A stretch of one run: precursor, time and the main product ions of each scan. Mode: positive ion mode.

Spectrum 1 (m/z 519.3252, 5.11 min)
Abundant | 517.301 519.327
Less abundant | 81.069 104.069 107.084 111.079 114.090 115.077 203.107 210.151 211.132 241.145 242.163 243.179 247.076 249.118 249.144 267.157 273.144 277.178 279.151 291.195 293.165 297.147 333.168 342.301 345.205 360.301 459.270 481.356 483.312 499.292 501.321 502.314 503.285 517.202

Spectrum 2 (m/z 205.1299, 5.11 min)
Abundant | 205.129
Less abundant | 118.037 119.085 121.025 121.063 123.037 125.999 137.096 144.104 146.080 149.023 151.079 164.089 178.116 182.104 185.097 187.085 189.090 196.088 198.896 201.078 203.056
Low abundance | 102.069 158.099 166.058

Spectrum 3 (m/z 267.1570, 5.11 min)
Abundant | 267.157
Less abundant | 85.064 85.102 95.045 96.080 99.043 100.081 109.064 111.044 121.065 122.108 127.072 135.088 139.082 142.057 149.094 149.128 151.106 153.060 159.114 163.110 167.108 177.127 187.158 188.073 195.098 209.119 215.180 227.062 231.137 233.147 237.104 249.157 249.176 251.160 255.119

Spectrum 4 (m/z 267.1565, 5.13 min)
Abundant | 153.090 251.204 267.155
Less abundant | 82.071 93.066 97.096 99.081 109.100 119.086 121.095 135.080 137.097 139.076 139.113 141.094 152.112 165.119 167.107 175.112 186.111 190.086 205.153 207.102 209.043 213.078 215.170 221.154 223.174 224.096 228.227 229.236 231.140 233.196 235.109 249.114 251.170

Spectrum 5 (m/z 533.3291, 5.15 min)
Abundant | 107.087 125.094 157.091 184.070 205.126 227.129 231.115 245.139 278.176 373.223 378.204 387.235 388.250 419.233 433.251 475.271 515.320 531.291
Less abundant | 144.076 147.122 175.129 221.113 265.096 265.143 303.139 335.210 351.181 353.209 374.220 418.227 435.266 495.251 497.275 497.316 513.278 531.343

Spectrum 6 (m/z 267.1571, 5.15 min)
Abundant | 267.153
Less abundant | 97.096 99.043 99.079 105.074 127.073 127.115 131.082 133.097 134.064 137.101 159.035 159.120 163.140 167.105 172.097 187.148 191.105 197.094 204.185 208.130 209.111 211.095 221.148 222.089 235.118 238.149 241.150 245.118 246.121 248.189 249.112 249.143 249.177 251.200 263.138

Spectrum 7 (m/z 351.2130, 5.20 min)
Abundant | 351.214
Less abundant | 85.104 101.056 125.116 126.097 135.051 137.092 163.118 175.140 179.112 181.083 183.121 187.989 200.174 201.127 207.190 209.149 211.170 219.139 219.173 220.135 229.151 237.110 237.150 238.109 242.188 281.148 287.150 288.229 308.664 331.228 332.677 333.198 335.274 344.149 349.199

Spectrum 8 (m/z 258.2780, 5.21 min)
Abundant | 258.278
Less abundant | 93.068 95.081 101.064 105.074 109.097 112.123 123.119 137.092 140.106 141.094 143.106 153.134 160.122 162.078 173.112 180.111 184.151 186.118 187.093 192.952 201.080 201.123 207.141 211.204 212.211 215.143 225.115 225.169 226.104 239.119 239.158 241.134 241.183 251.079 251.136

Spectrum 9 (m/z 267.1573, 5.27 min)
Abundant | 267.156
Less abundant | 81.071 95.086 99.046 99.083 113.090 133.103 134.059 135.083 135.118 137.110 139.115 149.101 151.113 153.095 153.131 167.102 177.082 182.155 193.143 198.115 207.022 207.118 207.173 222.187 228.144 231.171 238.226 249.144 249.182 250.149 251.146 251.172 251.199 255.259 256.107

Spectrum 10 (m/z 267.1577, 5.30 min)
Abundant | 267.157
Less abundant | 95.046 99.081 109.023 109.069 109.101 111.077 114.092 119.085 121.109 125.094 137.096 140.076 150.140 156.113 161.133 165.068 167.069 171.115 172.092 175.154 184.073 186.075 189.160 193.118 207.136 209.121 210.068 215.172 231.137 234.126 239.196 249.150 249.182 251.077 258.110

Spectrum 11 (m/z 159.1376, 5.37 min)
Abundant | 159.136
Less abundant | 75.044 83.052 83.084 89.060 95.085 97.997 101.059 103.077 111.115 113.037 115.079 117.091 121.104 132.085 141.084 142.099

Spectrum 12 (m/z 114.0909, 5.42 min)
Abundant | 114.091
Less abundant | 114.126

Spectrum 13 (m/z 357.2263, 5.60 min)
Abundant | 121.061 167.107 242.188 261.227 281.205 338.239 355.279 357.229
Less abundant | 93.068 95.047 121.099 123.114 125.101 129.063 147.072 148.990 155.108 157.091 165.099 171.113 175.017 179.075 187.151 199.101 199.138 202.159 267.276 279.089 305.262 337.269 338.146 339.254 341.274 347.699 355.161 355.211

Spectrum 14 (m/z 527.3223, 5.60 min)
Abundant | 95.087 107.083 123.083 125.096 133.088 143.107 171.100 173.130 227.122 245.133 339.223 385.222 387.240 509.319 527.320
Less abundant | 99.043 141.090 149.125 155.106 186.135 189.130 209.151 211.166 228.129 273.188 324.175 343.214 355.207 386.227 399.255 491.302 491.366 507.345 510.294 511.322 511.379

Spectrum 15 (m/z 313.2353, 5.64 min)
Abundant | 109.101 155.104 173.118 185.115 195.134 293.208 296.207 313.231
Less abundant | 81.067 91.052 95.042 99.083 103.038 105.069 128.080 147.110 153.129 172.128 184.127 191.107 213.162 217.090 251.143 259.132 261.235 268.266 277.174 277.214 278.209 279.233 281.165 295.190 295.228 296.217 297.200 311.217

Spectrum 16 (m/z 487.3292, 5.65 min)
Abundant | 105.072 485.264 487.322
Less abundant | 93.074 95.083 107.088 109.065 121.111 139.074 151.071 166.138 173.123 179.108 192.122 193.184 195.110 203.138 209.161 213.127 241.144 255.160 261.156 265.195 280.262 285.120 290.253 299.176 308.259 312.241 313.217 319.303 346.240 445.268 449.321 472.339 485.300

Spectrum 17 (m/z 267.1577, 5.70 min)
Abundant | 81.068 83.086 91.057 97.063 99.080 119.085 121.104 135.113 137.099 141.132 149.025 155.108 159.118 161.029 163.112 165.130 169.128 183.099 189.078 190.132 194.078 194.194 207.173 213.127 215.184 221.148 221.188 222.139 223.205 224.084 233.111 233.193 250.123 250.195 251.194 265.177

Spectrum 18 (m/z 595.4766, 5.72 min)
Abundant | 95.083 107.087 125.095 135.079 145.122 146.122 149.133 153.129 155.109 165.091 169.085 193.125 199.073 205.128 217.180 221.115 223.130 251.159 253.129 283.204 318.198 339.240 347.210 407.240 423.298 558.357 559.369 561.288 577.357 579.366 592.346 593.335
Less abundant | 107.048 267.224 275.229 400.213

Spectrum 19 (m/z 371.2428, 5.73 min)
Abundant | 107.087 125.094 371.246
Less abundant | 97.099 99.079 115.096 123.002 123.081 132.034 161.135 162.020 164.068 171.106 173.118 184.071 195.094 198.126 223.172 233.217 243.095 245.192 257.206 259.132 279.234 283.235 293.212 294.213 295.232 310.168 312.269 315.270 337.225 351.185 351.262 352.259 353.243

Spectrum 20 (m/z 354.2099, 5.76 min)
Abundant | 313.182 331.193
Less abundant | 95.084 99.080 105.070 109.103 153.089 167.110 169.119 189.171 233.120 251.130 261.175 261.228 293.171 293.217 295.179 300.225 314.186 315.186 332.198 333.188 335.165 335.265
Low abundance | 91.055 92.058 99.047 114.092 127.111 150.129 168.093 206.167 253.135 272.157 293.246 331.018

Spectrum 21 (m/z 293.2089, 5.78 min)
Abundant | 95.087 148.115 177.125 275.204 293.211
Less abundant | 83.086 91.052 93.069 99.043 105.068 107.085 109.065 125.096 127.045 132.062 133.087 135.077 141.091 147.111 149.022 149.095 155.103 163.115 179.106 183.110 188.147 189.130 191.148 201.171 217.157 229.202 238.259 257.184 260.199 263.148 277.214

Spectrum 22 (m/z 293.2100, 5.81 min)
Abundant | 97.063 99.080 127.112 165.093 175.148 275.195 277.216 293.209
Less abundant | 89.061 93.074 95.093 101.062 107.083 109.101 121.102 128.123 131.088 148.122 151.101 153.091 155.071 159.080 159.112 163.107 169.090 169.122 180.103 181.156 233.186 253.207 256.253 259.097 259.209 275.160 291.192 291.244

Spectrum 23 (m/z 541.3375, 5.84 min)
Abundant | 91.054 100.089 109.103 125.094 127.118 143.110 151.107 156.110 163.109 165.092 165.129 169.099 170.110 189.129 207.147 217.193 225.118 227.129 227.168 231.135 249.149 267.243 277.179 296.212 353.231 361.234 369.226 383.228 399.241 400.241 449.729 523.338 524.333 539.303 539.360 541.336

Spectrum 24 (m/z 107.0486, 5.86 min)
Abundant | 107.048
Less abundant | 91.057

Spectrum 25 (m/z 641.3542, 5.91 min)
Abundant | 83.046 193.157 209.120 227.128 258.279 331.190 333.199 397.224 453.244 621.437 623.338
Less abundant | 109.100 123.080 125.059 125.094 171.104 181.118 191.101 228.129 247.143 315.195 339.249 345.214 399.248 415.231 427.265 433.308 435.234 467.259 585.387 622.450 624.336 638.375 639.374 639.422 641.349

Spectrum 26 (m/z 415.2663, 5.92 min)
Abundant | 415.264
Less abundant | 107.068 123.083 125.068 127.130 135.078 175.146 191.175 201.123 203.175 207.101 221.124 270.163 274.207 287.193 294.322 363.174 380.346 395.307 396.313 397.255 398.316 399.252 413.270
Low abundance | 95.086 109.096 122.098 143.106 145.099 151.113 184.119 215.169 241.187 261.216 356.356 397.304

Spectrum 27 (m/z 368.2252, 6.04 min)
Abundant | 327.197 345.209
Less abundant | 91.053 107.048 113.060 123.080 128.869 133.103 147.118 159.009 173.130 181.123 185.025 189.160 193.123 199.047 213.051 223.071 241.086 309.189 328.199 329.186 346.212 347.208 348.206 351.251 351.289 352.262
Low abundance | 127.079 172.008 209.192 265.125 295.224 303.742 331.230 343.733

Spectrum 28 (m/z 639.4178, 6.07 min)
Abundant | 125.098 137.132 141.092 145.105 165.094 175.146 181.100 193.161 195.112 197.114 217.140 237.135 241.146 257.150 276.195 283.172 313.183 313.233 327.253 331.177 339.174 393.280 426.276 441.327 451.274 453.253 459.345 476.365 619.387 620.425 621.414 623.355 636.369 637.364 637.403 639.417

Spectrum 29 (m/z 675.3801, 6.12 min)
Abundant | 97.065 147.119 349.182 449.250 637.388 673.428
Less abundant | 143.104 147.104 155.140 171.123 177.126 178.094 187.153 189.123 197.135 225.127 227.127 233.147 241.155 275.160 280.190 285.144 293.178 367.183 387.240 402.316 415.214 573.410 595.382 621.410 639.434 641.384 655.350 655.419 656.424 657.419

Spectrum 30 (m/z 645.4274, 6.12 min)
Abundant | 109.103 115.087 123.120 171.111 188.095 188.147 192.194 205.121 211.137 213.156 217.156 223.135 235.143 254.161 335.303 336.193 345.249 349.220 355.318 401.227 406.225 439.289 457.295 458.291 471.313 483.379 591.416 607.402 609.366 625.437 626.403 627.383 627.441 642.375 643.379 643.451

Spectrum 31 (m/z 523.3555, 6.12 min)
Abundant | 85.062 95.048 121.102 123.048 127.077 149.100 153.092 161.095 162.144 163.077 172.099 181.127 197.120 207.093 219.142 223.171 239.162 241.144 252.139 267.159 279.229 291.163 295.207 307.199 352.225 385.309 391.220 465.344 471.356 488.336 503.312 504.329 505.358 507.369 508.284 521.328

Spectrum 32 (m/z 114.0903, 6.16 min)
Abundant | 114.090
Less abundant | 82.990 97.064

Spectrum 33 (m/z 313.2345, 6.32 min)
Abundant | 313.234
Less abundant | 99.043 127.115 195.140 277.213 295.222
Low abundance | 85.102 105.068 107.050 112.115 121.103 123.085 123.110 125.057 125.094 133.064 138.090 141.061 159.123 161.113 175.148 181.124 206.104 211.060 219.204 235.137 241.193 245.224 250.170 253.216 260.206 264.100 282.984 294.168 296.226 311.246

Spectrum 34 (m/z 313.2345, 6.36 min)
Abundant | 313.235
Less abundant | 85.062 93.070 97.098 98.072 125.094 125.137 133.102 136.088 138.099 149.028 149.079 153.121 155.105 157.123 161.092 167.108 169.100 183.144 189.108 197.156 203.127 207.164 211.175 216.104 217.195 252.171 256.234 269.125 271.225 277.218 293.210 295.221 296.167 302.171 311.305

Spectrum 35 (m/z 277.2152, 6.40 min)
Abundant | 93.069 119.085 121.065 149.019 152.123 168.104 235.168 277.214
Less abundant | 85.066 95.050 97.100 107.050 109.099 121.100 124.124 131.056 133.100 135.114 139.110 151.086 151.111 155.098 161.095 163.077 165.132 180.135 185.043 189.155 205.089 217.201 220.182 221.123 243.216 257.238 259.205 274.125

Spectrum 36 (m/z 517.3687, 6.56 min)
Abundant | 245.137 481.352 517.373
Less abundant | 93.072 97.099 107.085 109.100 119.082 124.093 133.104 139.115 167.100 171.104 175.147 189.160 204.113 217.154 219.139 225.196 227.128 228.128 239.122 246.135 311.257 327.258 371.258 375.272 393.315 401.284 415.696 479.386 482.360 498.410 499.307 499.354 515.358

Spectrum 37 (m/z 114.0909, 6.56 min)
Abundant | 114.090
Less abundant | 96.082

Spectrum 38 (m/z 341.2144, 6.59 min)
Abundant | 301.141 341.212
Less abundant | 91.057 97.106 111.121 135.114 139.077 163.089 174.137 185.028 195.012 195.148 207.186 212.147 227.133 237.132 237.220 256.104 263.231 294.869 298.319 302.146 303.195 305.249 307.132 322.272 323.258 326.275
Low abundance | 79.053 100.119 173.134 187.156 195.043 201.185 285.256 339.251

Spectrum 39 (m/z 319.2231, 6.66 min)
Abundant | 319.225
Less abundant | 95.087 107.078 109.071 112.121 131.086 133.099 135.079 136.118 149.096 151.062 151.090 153.089 195.140 202.068 208.107 211.939 214.223 215.050 218.116 221.157 235.063 242.204 246.071 251.064 263.071 263.209 264.197 275.095 286.005 296.705 303.122 303.237 304.126 317.207 317.281

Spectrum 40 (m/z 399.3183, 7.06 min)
Abundant | 84.088 95.087 98.072 105.069 107.087 113.058 121.067 121.104 123.114 131.077 135.116 147.118 155.083 161.107 161.132 163.117 165.127 175.146 191.178 192.183 195.071 195.133 201.171 203.179 207.148 217.193 243.173 244.150 289.210 311.223 335.300 341.282 355.261 358.318 381.310 381.361

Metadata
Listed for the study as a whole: Homo sapiens, environmental samples
MS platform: maXis
Preparation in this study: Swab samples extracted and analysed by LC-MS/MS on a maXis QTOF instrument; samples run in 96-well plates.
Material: house floor surface
Title: Amazon skin and environmental samples
